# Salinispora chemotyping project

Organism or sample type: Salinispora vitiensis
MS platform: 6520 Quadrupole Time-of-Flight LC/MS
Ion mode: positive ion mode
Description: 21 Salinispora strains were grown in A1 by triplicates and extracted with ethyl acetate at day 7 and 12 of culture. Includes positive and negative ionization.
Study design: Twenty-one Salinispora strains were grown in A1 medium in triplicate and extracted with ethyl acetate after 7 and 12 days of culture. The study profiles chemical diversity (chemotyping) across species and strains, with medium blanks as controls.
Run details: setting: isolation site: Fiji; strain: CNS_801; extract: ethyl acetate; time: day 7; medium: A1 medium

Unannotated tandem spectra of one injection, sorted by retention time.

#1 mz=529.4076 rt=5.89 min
163.073 10000 / 177.092 566 / 209.220 1639 / 239.126 3518 / 283.152 8193 / 391.314 7466 / 418.978 968 / 421.257 1530 / 421.330 9531 / 421.455 1663 / 421.736 955 / 421.796 708 / 422.333 2520 / 497.389 1392 / 497.559 509 / 498.406 525 / 527.388 916 / 529.404 8296

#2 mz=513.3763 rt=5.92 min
152.162 476 / 177.087 10000 / 177.116 1049 / 177.146 630 / 206.076 1736 / 207.102 2585 / 208.090 2952 / 253.137 8628 / 253.174 1154 / 258.185 845 / 283.286 613 / 327.933 592 / 331.305 576 / 463.200 1542 / 483.886 583

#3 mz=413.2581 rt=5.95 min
147.055 10000 / 147.080 2029 / 218.028 952 / 274.122 1174 / 361.397 1087 / 381.189 4254 / 381.359 679 / 411.145 1626

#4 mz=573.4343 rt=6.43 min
207.096 6841 / 282.725 522 / 283.151 5327 / 283.176 1218 / 289.121 716 / 329.194 2257 / 359.201 5596 / 360.202 1887 / 465.361 4307 / 465.555 446 / 466.035 371 / 511.401 983 / 541.406 10000 / 541.667 832 / 542.040 682 / 542.411 3867 / 543.545 403 / 573.439 1373

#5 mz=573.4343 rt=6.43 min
177.088 2727 / 177.111 481 / 207.100 10000 / 208.085 322 / 253.137 2125 / 283.129 694 / 283.153 6064 / 283.773 304 / 283.850 323 / 284.155 1287 / 329.200 1478 / 330.184 1088 / 359.202 1783 / 465.358 2080 / 466.460 365 / 512.393 428 / 541.400 554

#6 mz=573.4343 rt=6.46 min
177.088 1904 / 178.091 2861 / 207.101 856 / 208.239 828 / 253.142 3081 / 283.149 4949 / 330.191 1869 / 359.202 4102 / 465.352 2859 / 466.351 851 / 534.057 416 / 537.912 696 / 541.409 10000 / 541.497 1187 / 541.525 497 / 542.380 410 / 542.397 518 / 573.435 480

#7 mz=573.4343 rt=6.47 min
177.087 10000 / 177.163 834 / 177.213 520 / 178.090 1266 / 193.125 1472 / 193.140 1119 / 207.099 5308 / 223.129 1181 / 253.140 1510 / 389.295 1183

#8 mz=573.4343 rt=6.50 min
176.210 311 / 177.089 10000 / 177.881 441 / 193.116 1709 / 207.098 6875 / 207.146 437 / 253.142 702
